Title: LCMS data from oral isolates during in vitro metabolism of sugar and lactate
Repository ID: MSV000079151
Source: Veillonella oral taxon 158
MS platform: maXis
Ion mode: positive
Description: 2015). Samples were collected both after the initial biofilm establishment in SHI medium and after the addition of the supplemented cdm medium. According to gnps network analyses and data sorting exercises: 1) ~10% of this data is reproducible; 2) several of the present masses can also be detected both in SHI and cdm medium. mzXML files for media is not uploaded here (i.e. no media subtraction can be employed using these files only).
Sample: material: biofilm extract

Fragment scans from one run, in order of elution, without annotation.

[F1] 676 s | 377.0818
131.0018 | 1.8
144.9272 | 2.3
144.9823 | 3.1
156.1380 | 8.2
172.1219 | 3.0
185.9750 | 5.0
210.0912 | 3.3
257.1628 | 4.0
277.0920 | 2.3
285.0729 | 3.6
297.2877 | 1.8
303.1185 | 3.4
303.1844 | 2.9
306.3251 | 2.4
317.1791 | 2.4
331.2289 | 3.2
335.1886 | 3.1
335.2250 | 2.9
337.1152 | 4.1
373.2182 | 1.9
374.3071 | 8.6
374.6922 | 2.2
375.1571 | 6.3
375.3043 | 19.6
377.0776 | 100.0

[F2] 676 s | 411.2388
115.0782 | 10.0
143.0692 | 12.0
144.0763 | 8.4
156.0781 | 7.7
165.9254 | 7.1
184.1151 | 6.8
185.0769 | 7.6
193.9899 | 10.9
217.1242 | 9.9
234.9812 | 9.1
253.9559 | 7.3
278.2793 | 9.4
278.9270 | 7.6
282.2808 | 7.7
288.0038 | 9.2
299.2020 | 8.9
301.8482 | 7.7
307.2523 | 9.9
317.1827 | 9.4
321.2897 | 9.9
341.2349 | 6.6
345.1355 | 7.3
348.2593 | 11.7
352.2484 | 6.9
361.0088 | 10.4
371.2599 | 12.2
371.7554 | 8.1
380.2678 | 8.9
382.3460 | 7.6
383.3435 | 7.7
387.7321 | 12.5
394.3464 | 21.3
394.4069 | 10.9
395.3600 | 18.0
396.3499 | 6.8
411.2340 | 100.0

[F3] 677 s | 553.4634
103.0226 | 48.9
146.1084 | 41.1
158.9681 | 75.6
171.0922 | 72.2
173.0815 | 42.2
184.0719 | 35.6
189.0435 | 51.1
202.1258 | 56.7
240.1929 | 35.6
249.7301 | 41.1
262.8944 | 75.6
271.2003 | 35.6
286.3075 | 56.7
298.9129 | 62.2
330.9609 | 48.9
344.1675 | 64.5
355.2241 | 55.6
369.1462 | 45.6
411.2179 | 45.6
420.8994 | 42.2
440.3206 | 56.7
449.3070 | 60.0
452.9550 | 56.7
460.8888 | 56.7
467.3456 | 64.5
468.0558 | 41.1
479.3348 | 51.1
481.1709 | 58.9
488.2162 | 33.3
490.6687 | 53.3
510.9138 | 64.5
517.2311 | 52.2
529.9727 | 58.9
546.2458 | 41.1
550.5381 | 100.0
551.6339 | 44.5

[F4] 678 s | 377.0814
100.0766 | 6.7
108.0435 | 9.1
109.1011 | 7.8
118.0498 | 7.6
143.1097 | 6.2
152.9463 | 8.5
156.1375 | 8.3
169.8942 | 6.4
184.9288 | 5.9
190.1232 | 8.3
220.9384 | 7.0
226.9513 | 5.0
230.8837 | 10.5
237.8392 | 6.4
288.2166 | 9.1
290.9496 | 6.4
295.2050 | 7.6
297.1641 | 7.0
301.1709 | 9.2
317.1948 | 10.8
318.1794 | 4.8
331.2143 | 9.1
336.2883 | 6.7
338.2232 | 6.4
341.2311 | 5.9
347.9548 | 5.0
348.9727 | 5.0
352.8873 | 6.2
353.3249 | 5.5
354.1296 | 4.8
357.7340 | 7.8
374.1646 | 4.3
374.3052 | 15.1
375.2085 | 4.6
375.2499 | 6.0
377.0779 | 100.0

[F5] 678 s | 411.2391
102.9277 | 2.4
123.1153 | 2.9
130.0650 | 3.1
144.0790 | 7.6
147.0987 | 2.6
157.0867 | 2.2
180.0253 | 2.2
184.0831 | 2.2
184.1191 | 2.3
185.1129 | 3.8
189.1667 | 2.8
209.1691 | 3.1
213.1659 | 3.8
224.9320 | 2.3
264.2696 | 2.8
265.2552 | 2.3
282.2740 | 2.4
296.1974 | 2.9
317.1765 | 2.3
326.2313 | 2.6
334.2747 | 2.2
342.2429 | 2.6
367.0042 | 2.2
368.3589 | 3.1
371.2676 | 2.8
372.8953 | 2.7
375.4013 | 3.4
380.2617 | 2.4
382.3460 | 4.2
387.0153 | 3.7
394.3500 | 4.6
395.3433 | 3.2
409.0454 | 2.8
409.2306 | 2.3
409.2870 | 2.2
411.2347 | 100.0

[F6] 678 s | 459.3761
105.0700 | 7.8
149.0531 | 9.2
162.9498 | 6.3
181.0816 | 7.8
207.0275 | 5.1
210.2211 | 7.6
221.1544 | 6.5
222.8981 | 5.4
241.0017 | 5.7
247.0765 | 6.9
276.9959 | 7.4
288.1254 | 10.6
297.0818 | 6.5
328.8101 | 9.0
332.9442 | 5.3
335.8447 | 5.5
338.2342 | 6.6
355.3045 | 11.3
356.3098 | 8.5
360.2038 | 5.3
376.9994 | 8.8
381.2852 | 5.5
382.1523 | 8.1
392.8708 | 7.4
409.2145 | 5.3
413.8533 | 5.9
414.9553 | 5.5
416.2373 | 5.9
417.2693 | 5.1
420.8095 | 7.4
426.1377 | 7.6
428.3178 | 8.5
452.2563 | 7.7
457.2940 | 8.9
457.3578 | 5.8
459.3721 | 100.0

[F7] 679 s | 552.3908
184.0746 | 2.0
203.1003 | 1.8
206.1835 | 1.7
214.1287 | 1.7
228.2337 | 2.6
240.2268 | 1.7
259.9885 | 2.9
264.1251 | 1.8
286.9138 | 2.8
288.9231 | 1.8
289.9354 | 2.0
311.1260 | 1.4
321.2467 | 1.6
327.0981 | 2.4
336.2922 | 2.7
354.2456 | 1.9
406.1404 | 1.5
411.3468 | 1.6
416.9318 | 2.1
426.3060 | 2.2
435.8259 | 2.3
446.7541 | 2.8
450.7803 | 2.3
476.8889 | 1.7
492.8530 | 1.9
495.7955 | 1.9
509.3584 | 1.7
536.2770 | 1.8
542.7208 | 1.7
550.1317 | 1.7
550.3279 | 1.6
550.4258 | 1.8
550.6319 | 1.4
552.3861 | 100.0

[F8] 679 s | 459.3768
103.0529 | 6.8
105.0697 | 19.8
106.0749 | 4.9
112.0750 | 7.6
121.1008 | 6.7
137.1333 | 7.3
176.9914 | 4.9
223.0614 | 6.4
241.9696 | 5.2
246.8575 | 5.4
264.2739 | 5.8
284.2975 | 6.4
297.0851 | 8.1
301.1984 | 5.0
304.9333 | 5.9
306.9453 | 6.9
309.2088 | 5.0
322.2391 | 6.3
327.2133 | 5.5
327.9373 | 5.8
340.2832 | 7.2
364.1198 | 5.2
378.8990 | 5.2
388.2573 | 5.1
393.2180 | 5.1
400.1585 | 8.2
402.7544 | 6.4
411.2500 | 6.7
417.2692 | 4.6
423.2911 | 8.1
424.9962 | 6.8
439.3221 | 6.8
440.3162 | 8.2
457.2950 | 10.1
457.3409 | 7.0
459.3716 | 100.0

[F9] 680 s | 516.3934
102.0906 | 21.1
118.9792 | 5.1
156.1750 | 7.2
173.0762 | 7.8
180.9584 | 7.7
184.9315 | 6.8
199.2079 | 9.3
199.8686 | 5.1
200.1697 | 7.2
200.2009 | 100.0
201.1986 | 7.0
212.1442 | 6.8
217.1065 | 13.4
250.9959 | 5.3
251.1126 | 7.6
284.1394 | 5.3
288.9704 | 6.2
290.9868 | 6.9
315.2008 | 8.6
322.9254 | 7.3
329.2251 | 5.4
332.9005 | 7.8
337.1699 | 8.9
337.8682 | 5.8
342.3127 | 6.4
382.8645 | 8.2
447.1748 | 8.5
447.2463 | 5.9
461.0039 | 5.9
462.2268 | 7.3
474.2892 | 7.2
477.3323 | 6.5
484.2314 | 6.4
502.1749 | 5.5
502.2864 | 5.4
516.3900 | 92.6

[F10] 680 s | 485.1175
140.1420 | 19.8
173.0803 | 25.2
175.0797 | 21.9
182.0067 | 22.3
184.2056 | 62.6
185.2081 | 46.6
198.0775 | 26.0
202.9244 | 21.9
203.0946 | 23.1
211.9356 | 18.5
216.9834 | 16.8
245.9453 | 32.3
254.1588 | 18.5
273.1834 | 21.4
275.9766 | 17.2
290.1489 | 24.0
294.1765 | 16.4
306.9069 | 25.2
309.8005 | 25.2
311.0261 | 21.4
326.2889 | 100.0
331.9571 | 22.3
358.3628 | 17.7
386.7490 | 32.8
416.2250 | 27.3
423.8932 | 16.8
436.1875 | 17.2
441.1727 | 24.8
442.8254 | 26.5
444.2715 | 20.2
465.3041 | 16.8
467.7887 | 23.5
482.2365 | 19.8
483.1368 | 31.1
483.1940 | 24.4
483.3617 | 22.7

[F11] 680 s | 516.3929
102.0932 | 4.1
135.0045 | 5.1
182.1893 | 3.7
191.1425 | 5.6
194.0065 | 5.0
200.2012 | 48.3
201.2038 | 4.9
202.2021 | 3.7
217.1446 | 4.9
227.0891 | 4.6
258.1914 | 4.6
275.1209 | 3.8
283.1506 | 5.2
316.2976 | 4.2
327.2276 | 3.7
336.0416 | 4.2
336.2860 | 3.6
337.2868 | 4.3
364.9025 | 3.9
369.2569 | 3.9
380.9277 | 4.3
395.3281 | 4.3
405.2785 | 3.4
431.9664 | 4.7
441.7497 | 5.6
448.2233 | 3.7
452.0699 | 3.4
463.1943 | 4.7
473.2062 | 3.7
474.9005 | 5.6
475.3126 | 4.7
480.9480 | 3.5
498.3867 | 3.4
513.3276 | 3.6
514.4148 | 3.5
516.3865 | 100.0

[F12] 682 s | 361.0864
91.0594 | 10.9
103.0529 | 10.0
116.0513 | 54.7
118.0514 | 11.6
118.0735 | 12.2
119.0856 | 6.1
121.0986 | 8.5
123.1086 | 10.6
124.9927 | 6.9
172.1149 | 100.0
173.0579 | 6.9
173.1162 | 36.6
174.1202 | 9.8
183.0903 | 8.0
205.1646 | 8.3
206.0892 | 7.9
220.9117 | 11.4
226.9572 | 9.6
228.1881 | 10.6
235.0482 | 7.2
249.1423 | 7.2
264.1575 | 8.3
269.0773 | 6.4
278.2858 | 8.7
288.0881 | 8.2
293.2114 | 6.4
297.9296 | 6.6
298.0704 | 8.8
302.2043 | 6.4
305.1824 | 9.6
317.1790 | 7.4
317.6932 | 8.7
326.7994 | 8.3
331.2142 | 8.2
350.7781 | 9.3
359.2155 | 6.1

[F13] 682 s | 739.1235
116.0541 | 26.0
172.1161 | 100.0
173.1187 | 14.0
174.1133 | 12.3
195.0307 | 4.3
234.0363 | 4.1
244.9756 | 4.3
333.0676 | 4.1
361.0736 | 4.4
388.8810 | 4.0
398.8776 | 4.4
399.1935 | 7.0
400.8096 | 3.6
401.0256 | 55.0
401.0787 | 3.5
402.0270 | 13.4
403.0179 | 44.7
403.1059 | 3.9
403.3138 | 4.4
405.0247 | 5.6
406.0161 | 4.3
415.2106 | 3.3
417.1472 | 3.3
419.0249 | 9.5
419.9648 | 3.0
421.0282 | 7.2
422.0525 | 3.3
442.0556 | 3.8
457.9027 | 3.8
556.3387 | 3.1
558.5283 | 4.0
649.8424 | 3.3
662.5414 | 3.1
693.3454 | 3.1
719.1222 | 3.3
739.1179 | 56.7

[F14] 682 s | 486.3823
120.9366 | 5.3
131.9305 | 5.8
135.0045 | 8.0
150.1300 | 12.5
151.1328 | 6.0
159.0408 | 6.9
172.1167 | 4.7
182.1087 | 6.5
184.2058 | 83.8
217.0273 | 3.4
224.9260 | 4.6
229.0548 | 6.6
252.8533 | 5.2
270.9741 | 4.0
326.2971 | 9.1
327.2863 | 16.6
328.2978 | 3.6
329.2938 | 5.0
343.1933 | 4.9
350.1894 | 4.1
351.2703 | 4.2
359.2412 | 5.3
377.8421 | 4.1
382.0472 | 5.7
383.2969 | 4.3
397.3012 | 5.2
406.2046 | 8.0
410.2376 | 4.8
423.1642 | 5.1
447.3095 | 5.0
467.3196 | 4.8
468.3011 | 4.9
469.1499 | 5.6
470.2800 | 4.0
484.2271 | 5.0
486.3773 | 100.0

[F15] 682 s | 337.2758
107.9670 | 3.4
116.0528 | 20.9
117.0550 | 3.1
117.9006 | 2.9
132.9268 | 4.7
134.9994 | 4.3
139.0158 | 3.3
145.0542 | 1.9
150.1289 | 2.8
155.0306 | 4.0
162.9192 | 3.9
172.1147 | 100.0
173.1183 | 9.0
174.9086 | 3.9
184.1691 | 3.7
186.9152 | 4.4
301.3193 | 3.1
321.3163 | 2.7
326.0587 | 3.9
331.1273 | 3.6
335.2541 | 3.9
337.2742 | 13.8

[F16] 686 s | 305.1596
124.1110 | 14.4
135.1179 | 13.7
146.1036 | 10.8
153.9398 | 11.8
157.0967 | 10.6
178.1637 | 10.6
179.0920 | 11.2
200.0995 | 10.4
201.1311 | 12.5
202.0948 | 12.7
233.1908 | 13.5
243.2159 | 5.7
245.1564 | 11.2
269.0024 | 11.6
269.2244 | 15.0
271.2462 | 7.8
283.8746 | 10.6
286.2233 | 9.3
287.2343 | 8.7
289.2108 | 6.8
289.2480 | 8.2
303.2435 | 12.0
305.1587 | 100.0

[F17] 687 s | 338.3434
101.0625 | 10.9
116.0552 | 22.6
136.0030 | 10.2
151.1255 | 9.3
151.9708 | 14.0
172.1148 | 100.0
173.1129 | 12.9
184.0773 | 11.8
204.8512 | 9.1
209.0455 | 17.7
217.1096 | 10.2
223.2072 | 9.1
230.0228 | 10.9
239.0285 | 13.4
247.1329 | 14.0
247.8624 | 11.1
275.1112 | 10.9
282.2875 | 9.1
295.1948 | 9.3
298.9095 | 8.4
311.2456 | 10.4
313.2818 | 12.7
321.3116 | 14.3
331.1130 | 10.0

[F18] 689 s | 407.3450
125.0028 | 8.8
137.1333 | 6.5
161.1358 | 8.6
162.9446 | 7.7
173.0867 | 8.3
174.9481 | 7.0
182.0849 | 8.0
184.0712 | 26.9
185.0831 | 6.5
201.0210 | 7.3
222.0105 | 6.7
230.0981 | 6.4
248.9601 | 6.5
254.1493 | 8.3
257.2298 | 8.2
262.2546 | 8.5
264.2719 | 22.7
265.2260 | 7.7
295.2118 | 8.5
300.2046 | 6.2
319.1990 | 7.9
326.1450 | 7.0
339.2121 | 7.6
340.9077 | 8.3
341.2348 | 8.2
348.2741 | 6.8
360.2302 | 7.1
363.3039 | 6.4
364.2528 | 7.1
365.2563 | 11.1
366.8974 | 8.3
369.1920 | 7.0
369.3860 | 7.0
387.0661 | 7.7
387.2815 | 10.8
407.3410 | 100.0

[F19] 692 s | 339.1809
109.0990 | 14.4
110.9779 | 15.4
123.1130 | 10.4
135.0021 | 15.2
150.1289 | 7.1
157.0842 | 13.9
158.9329 | 15.2
170.1562 | 13.9
172.1088 | 12.9
175.0718 | 13.2
184.0746 | 13.7
215.0966 | 10.6
227.0742 | 9.4
237.1858 | 12.9
247.1234 | 16.2
251.1000 | 8.6
258.8634 | 12.4
293.8046 | 6.1
294.1865 | 18.0
297.2103 | 18.7
298.1495 | 6.6
299.1916 | 10.6
299.3087 | 13.2
300.1907 | 8.4
311.1896 | 30.9
328.0202 | 7.3
329.1963 | 9.6
329.9014 | 4.3
331.2142 | 10.4
337.1008 | 10.1
337.1918 | 10.9
337.2711 | 26.8
339.1791 | 100.0

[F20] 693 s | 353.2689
106.0770 | 13.7
109.1052 | 14.0
113.0611 | 14.2
135.1224 | 9.9
136.1205 | 13.0
143.0049 | 15.7
149.9485 | 12.3
151.1464 | 13.3
156.0259 | 15.9
161.1308 | 15.2
175.1508 | 13.5
184.0685 | 11.3
195.1753 | 12.0
196.9923 | 10.6
225.1738 | 16.1
236.0898 | 12.8
239.2346 | 13.3
251.1978 | 11.1
293.1705 | 10.1
294.2039 | 15.9
295.1776 | 10.1
303.1773 | 10.6
309.2123 | 11.8
309.2438 | 12.8
310.3072 | 12.5
312.1660 | 11.1
312.2258 | 10.6
315.2291 | 16.9
315.2538 | 14.7
317.2783 | 20.5
319.2985 | 14.9
331.3060 | 11.6
335.2945 | 52.1
335.3342 | 11.3
351.1743 | 11.6
353.2653 | 100.0

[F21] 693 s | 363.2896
111.0848 | 7.9
151.9658 | 8.8
181.1619 | 7.3
184.0692 | 5.9
186.1378 | 5.4
193.9150 | 7.6
217.1417 | 10.9
226.9572 | 7.8
243.0761 | 4.8
243.1040 | 7.2
250.2524 | 7.0
257.1436 | 8.5
264.2545 | 4.7
275.2398 | 7.0
276.9461 | 7.5
278.0368 | 7.9
282.1035 | 3.5
284.2837 | 5.9
304.9993 | 6.8
306.2031 | 8.5
306.2762 | 8.2
307.1999 | 7.5
316.2581 | 6.9
321.1754 | 8.7
322.2677 | 6.3
325.1573 | 5.0
325.2148 | 20.3
335.1885 | 5.6
343.2007 | 9.8
343.7097 | 7.9
352.7265 | 7.0
357.3012 | 6.6
361.1562 | 5.6
363.2877 | 100.0

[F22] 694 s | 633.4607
109.1011 | 58.7
148.0876 | 73.9
161.1282 | 35.9
175.0296 | 41.3
199.0984 | 48.9
226.9452 | 34.8
270.9741 | 76.1
271.2854 | 52.2
283.2578 | 54.4
299.1950 | 53.3
301.0465 | 48.9
302.9279 | 55.5
304.2614 | 68.5
308.8625 | 35.9
313.2499 | 69.6
338.2378 | 41.3
353.2596 | 100.0
354.2793 | 46.7
379.2554 | 62.0
398.1982 | 52.2
402.3551 | 35.9
409.8306 | 34.8
432.1898 | 39.1
440.1116 | 54.4
442.7040 | 47.8
461.2433 | 46.7
548.4012 | 47.8
570.4484 | 54.4
587.3606 | 39.1
622.8992 | 42.4
631.1118 | 46.7
631.3167 | 44.6
631.4122 | 33.7
631.4549 | 62.0
631.5118 | 39.1
631.5596 | 32.6

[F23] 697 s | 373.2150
109.1010 | 2.3
129.0523 | 2.5
145.0996 | 2.0
159.1122 | 3.1
161.0650 | 2.0
186.1024 | 3.1
201.1281 | 2.1
224.1029 | 3.5
228.9733 | 2.2
309.0652 | 2.3
309.9825 | 2.4
314.9463 | 2.1
324.2176 | 3.0
328.9867 | 2.4
329.3261 | 3.1
330.1609 | 1.7
330.2437 | 2.2
331.2539 | 3.5
340.0004 | 2.9
350.2488 | 2.8
351.7776 | 2.0
354.3653 | 1.8
355.2162 | 2.6
357.1957 | 2.0
367.1804 | 2.2
370.3513 | 5.2
371.1407 | 2.2
371.1868 | 2.2
371.3555 | 3.3
373.2103 | 100.0

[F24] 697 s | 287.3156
106.0789 | 76.7
107.0507 | 71.3
107.0816 | 79.5
109.0989 | 78.1
120.0954 | 83.6
121.1029 | 71.3
132.9657 | 87.7
133.0988 | 57.5
142.0805 | 45.2
143.0834 | 41.1
147.0803 | 67.1
150.0996 | 54.8
153.1210 | 60.3
157.0999 | 61.7
159.1210 | 63.1
161.0950 | 83.6
164.1611 | 82.2
165.1213 | 80.8
171.1180 | 53.4
178.0387 | 50.7
179.1424 | 87.7
187.1491 | 79.5
191.1067 | 85.0
191.1452 | 95.9
199.1488 | 54.8
215.1461 | 90.4
226.1633 | 61.7
233.1815 | 67.1
244.1818 | 57.5
245.1298 | 100.0
256.0595 | 95.9
268.2935 | 78.1
269.2268 | 57.5
270.2341 | 52.1
284.2064 | 60.3
285.1466 | 65.7

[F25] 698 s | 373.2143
101.0585 | 4.2
106.0729 | 3.7
109.0990 | 3.4
141.1262 | 4.1
150.1411 | 5.5
157.0991 | 3.5
157.1266 | 2.7
158.1085 | 2.5
159.0006 | 4.4
173.0500 | 3.8
176.1478 | 3.5
182.0765 | 2.9
226.1813 | 2.7
229.9230 | 2.4
238.8807 | 3.6
246.1076 | 3.2
248.0910 | 2.7
261.1804 | 2.5
281.2584 | 2.8
293.1739 | 2.9
297.2120 | 2.5
328.9977 | 4.0
330.2481 | 3.3
332.2726 | 2.7
338.9885 | 3.4
340.7166 | 3.8
340.9811 | 2.5
344.2006 | 5.0
348.0141 | 3.7
353.2125 | 2.8
370.3515 | 2.9
371.1891 | 4.8
373.2124 | 100.0

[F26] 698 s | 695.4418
116.0538 | 3.5
156.1427 | 2.9
179.0386 | 2.8
184.0691 | 4.9
185.0750 | 3.1
197.0509 | 2.4
203.1768 | 3.3
227.0562 | 4.7
231.0682 | 2.4
236.0134 | 3.8
268.0891 | 3.0
307.7058 | 3.1
310.3262 | 3.2
323.2366 | 2.7
351.2119 | 6.2
355.2314 | 3.3
363.1672 | 2.4
367.1944 | 100.0
368.1974 | 24.5
368.3618 | 3.1
369.1967 | 2.5
369.2213 | 2.7
370.1715 | 2.8
373.2257 | 2.6
375.3125 | 2.8
379.2361 | 2.9
385.1995 | 11.3
396.3022 | 2.6
420.8911 | 2.5
421.3117 | 2.4
424.1760 | 2.7
553.4930 | 2.9
577.5289 | 2.9
581.3950 | 3.0
606.6943 | 3.3
693.4764 | 2.7

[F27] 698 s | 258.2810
105.0709 | 9.4
116.0602 | 16.6
121.0614 | 18.3
133.9843 | 21.2
159.0107 | 17.6
162.0060 | 13.0
171.1155 | 37.8
173.0238 | 15.8
176.9332 | 12.6
184.0287 | 13.7
189.8680 | 16.6
196.1858 | 16.9
209.0770 | 13.3
214.1024 | 16.9
225.8911 | 15.1
238.2137 | 19.1
239.1761 | 16.2
241.9603 | 15.1
258.2773 | 100.0

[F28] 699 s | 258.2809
119.0856 | 18.1
174.9349 | 12.3
188.0269 | 14.5
199.1461 | 10.2
217.9518 | 14.5
226.9122 | 15.7
237.2318 | 12.0
237.9066 | 9.3
242.1647 | 13.3
250.9329 | 13.0
256.2125 | 8.7
256.2617 | 15.1
258.2772 | 100.0

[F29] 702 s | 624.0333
125.9921 | 3.1
168.0031 | 2.0
204.9727 | 1.8
246.9178 | 1.9
247.9343 | 4.2
248.9143 | 1.9
268.9304 | 2.0
269.9326 | 1.7
287.9494 | 1.8
289.9400 | 1.5
291.9460 | 2.2
329.9557 | 1.7
331.9535 | 1.5
334.9589 | 1.5
349.9659 | 1.8
351.9599 | 2.9
371.9656 | 2.0
373.9650 | 1.9
391.9715 | 2.0
393.9706 | 7.0
394.0224 | 1.5
394.9835 | 2.1
395.9665 | 3.0
411.9796 | 1.9
413.9799 | 3.4
415.9747 | 3.0
455.9849 | 2.6
457.9813 | 1.9
475.9915 | 3.7
477.9950 | 6.1
518.0004 | 1.6
540.0057 | 13.0
558.0114 | 3.4
622.0295 | 100.0
622.1873 | 1.9
624.0360 | 2.4

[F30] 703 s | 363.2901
105.0688 | 6.1
123.0820 | 5.1
163.0030 | 6.0
165.9765 | 8.6
166.0304 | 8.7
173.1311 | 4.4
180.0011 | 4.9
184.0760 | 5.6
190.9994 | 6.8
192.9793 | 7.0
198.9691 | 6.3
209.0510 | 3.4
213.1424 | 4.3
215.0089 | 4.3
224.9318 | 4.1
226.1423 | 5.6
231.0015 | 4.0
239.0559 | 4.5
251.0935 | 3.8
296.9375 | 5.1
303.1563 | 6.5
303.2291 | 4.9
305.2459 | 5.6
305.8269 | 4.1
309.1002 | 5.2
323.2185 | 5.6
329.2358 | 3.9
331.7321 | 4.5
335.1883 | 6.0
337.1587 | 6.5
339.9013 | 6.3
343.1931 | 4.3
349.3071 | 6.8
361.1786 | 2.8
363.2875 | 100.0

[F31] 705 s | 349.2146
130.0740 | 1.8
184.0799 | 2.5
189.0352 | 1.8
193.1564 | 2.0
202.0493 | 2.4
202.1653 | 2.2
235.1000 | 2.3
245.9577 | 2.5
261.0774 | 1.8
267.0765 | 1.2
269.1491 | 2.6
279.2327 | 2.1
287.2340 | 2.2
288.2357 | 2.1
291.1769 | 2.7
305.2495 | 2.5
308.1947 | 2.7
308.2820 | 2.6
309.2170 | 28.5
310.2212 | 4.8
327.2275 | 9.8
328.2269 | 2.4
334.1544 | 2.5
335.1519 | 3.4
336.1400 | 1.8
345.2314 | 2.2
346.3453 | 2.6
346.7751 | 1.2
347.1895 | 5.5
347.3460 | 1.6
349.2113 | 100.0

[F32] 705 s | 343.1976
97.9694 | 4.9
105.0035 | 4.7
121.1040 | 7.2
123.1196 | 4.6
129.0637 | 4.3
135.0808 | 4.6
143.0834 | 5.6
161.1282 | 4.7
163.1479 | 5.0
165.0216 | 4.2
167.1118 | 5.2
168.0083 | 4.7
184.0733 | 4.5
185.0722 | 5.4
186.0644 | 4.3
190.0188 | 5.3
191.0380 | 6.3
193.0587 | 6.3
195.1391 | 5.2
223.0643 | 4.4
224.0688 | 5.7
245.0908 | 4.4
250.0823 | 4.7
251.0928 | 5.2
259.1999 | 4.7
260.2516 | 4.5
269.1654 | 7.0
287.2352 | 13.4
288.2434 | 4.3
289.1971 | 5.4
294.1219 | 6.0
301.0706 | 4.7
305.2483 | 9.5
325.1802 | 4.6
341.2477 | 4.9
343.1945 | 100.0

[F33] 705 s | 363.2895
105.0688 | 22.9
124.9949 | 12.3
131.0883 | 13.1
143.0142 | 13.9
153.0250 | 12.1
166.9960 | 10.4
167.0372 | 11.6
170.9979 | 11.0
172.1166 | 12.3
180.9985 | 12.1
181.1056 | 11.9
192.9738 | 10.8
195.0036 | 18.9
199.0057 | 10.4
201.0117 | 12.1
207.0388 | 11.6
207.1333 | 13.7
213.0095 | 19.3
218.9990 | 10.6
223.0406 | 11.8
229.9984 | 11.0
236.0072 | 11.2
241.0356 | 10.8
245.0908 | 13.1
261.0871 | 10.8
262.1654 | 11.2
264.2706 | 17.7
265.0492 | 25.2
267.0603 | 11.9
295.0851 | 12.1
305.2457 | 11.6
341.9041 | 11.9
343.1946 | 46.0
361.1621 | 16.0
361.1976 | 17.2
363.2861 | 100.0

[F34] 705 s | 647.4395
202.0521 | 2.9
252.1543 | 2.3
299.2294 | 2.7
301.1880 | 2.2
309.2157 | 2.4
322.2891 | 2.6
327.2200 | 6.1
333.2855 | 2.7
343.1005 | 2.5
343.1939 | 100.0
343.3230 | 2.8
344.1998 | 24.6
344.3223 | 2.6
345.1964 | 3.2
346.2046 | 3.8
346.2288 | 2.4
347.1988 | 2.9
349.2125 | 4.5
361.2033 | 40.6
361.2582 | 2.8
362.2101 | 7.0
363.2847 | 3.7
364.2451 | 2.7
382.2416 | 2.3
389.3402 | 2.4
393.3086 | 2.7
412.7000 | 3.4
449.1591 | 2.3
456.3239 | 2.5
493.8607 | 4.0
496.7974 | 2.7
566.9600 | 2.7
573.4277 | 2.4
644.0051 | 4.9
644.9992 | 2.7
645.4136 | 2.3

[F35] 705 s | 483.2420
116.0511 | 11.0
153.0004 | 8.1
156.1753 | 10.8
171.0244 | 8.5
172.1131 | 16.2
182.1920 | 20.3
203.0945 | 9.6
212.1462 | 25.0
241.9758 | 8.5
285.1689 | 8.1
287.1902 | 8.0
289.1835 | 10.0
328.1426 | 12.2
343.1895 | 10.2
347.1903 | 8.6
350.2191 | 9.8
362.2007 | 9.0
369.2186 | 8.6
377.2310 | 9.1
401.1563 | 18.3
402.1692 | 8.8
439.1355 | 10.8
440.3495 | 9.3
441.1319 | 41.1
441.2228 | 10.2
441.3106 | 12.7
443.1324 | 11.2
458.1709 | 10.5
467.3152 | 9.3
479.2821 | 10.5
480.3325 | 8.8
480.5411 | 24.2
481.3631 | 8.1
481.4493 | 12.0
481.5435 | 15.2
483.2400 | 100.0

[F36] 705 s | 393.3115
112.0391 | 4.3
144.0993 | 5.0
159.1186 | 4.3
167.0295 | 3.1
180.1882 | 4.4
226.2177 | 12.9
226.2531 | 4.7
227.2241 | 4.7
231.0379 | 3.4
251.1283 | 3.2
252.0437 | 3.8
259.2509 | 3.5
260.0911 | 2.7
264.1283 | 4.1
268.1705 | 3.5
282.2807 | 10.1
283.2784 | 4.7
305.2495 | 3.5
306.2517 | 3.6
327.2192 | 5.0
333.1983 | 4.9
347.2051 | 3.1
350.2154 | 4.3
350.2973 | 5.0
354.0432 | 2.7
355.2576 | 5.1
359.1920 | 5.1
363.2089 | 4.2
364.7124 | 3.4
380.8227 | 6.5
385.2669 | 3.9
390.2518 | 3.1
391.3241 | 3.5
393.3074 | 100.0

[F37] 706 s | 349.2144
146.9298 | 2.4
184.0745 | 2.4
185.0587 | 3.6
189.1584 | 3.2
201.1677 | 2.6
202.2135 | 2.7
207.0274 | 2.0
209.0741 | 1.8
222.1587 | 2.8
224.0821 | 2.9
281.0181 | 1.6
288.2368 | 2.8
294.1424 | 2.5
305.2512 | 3.9
307.2591 | 3.2
309.2192 | 6.6
310.2146 | 2.9
311.2169 | 2.4
311.2524 | 2.6
320.2986 | 2.3
323.2402 | 3.1
327.2354 | 3.2
334.3073 | 2.8
345.8974 | 2.6
347.1877 | 3.5
347.2757 | 1.9
349.2114 | 100.0

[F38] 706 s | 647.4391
147.0842 | 4.0
158.9655 | 4.3
175.0454 | 4.7
200.2063 | 5.4
205.1218 | 3.5
212.2022 | 5.6
223.0644 | 4.6
242.2514 | 4.6
255.0225 | 3.6
259.1260 | 4.6
319.2274 | 4.3
327.2188 | 6.1
329.2204 | 6.7
343.1929 | 100.0
343.6926 | 4.9
344.1986 | 33.7
345.2041 | 6.7
345.2509 | 8.5
349.2063 | 4.6
361.2061 | 25.2
361.2999 | 3.7
362.2069 | 7.0
365.1991 | 4.0
393.3047 | 4.5
414.2338 | 6.1
444.3092 | 3.5
455.1514 | 3.8
463.3185 | 4.2
523.4320 | 4.0
560.0956 | 3.7
599.3100 | 4.3
643.6828 | 3.6
644.4803 | 3.4
644.6191 | 3.4
644.9962 | 3.7
645.0328 | 4.6

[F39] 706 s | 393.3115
131.0450 | 7.1
142.9954 | 5.0
146.1035 | 4.7
152.8970 | 4.4
157.1016 | 5.9
185.1101 | 7.2
190.9692 | 8.0
223.0139 | 4.8
226.2199 | 6.2
227.2181 | 6.5
247.9249 | 4.3
254.2349 | 7.4
282.2787 | 4.8
283.2813 | 6.7
297.1880 | 6.0
319.0638 | 4.4
328.2220 | 5.4
332.9369 | 7.4
335.1629 | 7.5
341.1796 | 5.9
343.1933 | 5.3
343.6912 | 8.9
345.1790 | 6.7
348.7756 | 6.5
350.3793 | 7.4
351.2180 | 4.3
357.1507 | 7.1
362.2121 | 5.3
364.2072 | 5.4
371.7393 | 7.8
377.1963 | 4.4
391.2039 | 5.4
391.3055 | 11.0
391.3456 | 4.5
393.3095 | 100.0

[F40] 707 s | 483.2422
116.0516 | 97.5
121.0132 | 42.0
135.0068 | 40.3
137.0048 | 45.4
153.0078 | 50.5
156.1701 | 42.9
170.8475 | 39.5
171.0154 | 39.5
173.1159 | 40.3
181.0601 | 52.1
182.1893 | 42.9
185.2100 | 47.9
195.1224 | 39.5
198.1279 | 54.7
203.0884 | 49.6
212.1471 | 42.0
239.0622 | 45.4
285.0217 | 42.9
305.1070 | 46.2
333.2601 | 39.5
343.1896 | 43.7
349.2110 | 100.0
350.2322 | 54.7
383.0709 | 39.5
394.8969 | 42.0
425.2752 | 54.7
440.1314 | 39.5
441.1361 | 87.5
441.1811 | 70.6
442.1430 | 49.6
445.3544 | 58.8
446.1611 | 42.9
463.1343 | 45.4
468.3183 | 49.6
480.5752 | 55.5
481.5461 | 61.4
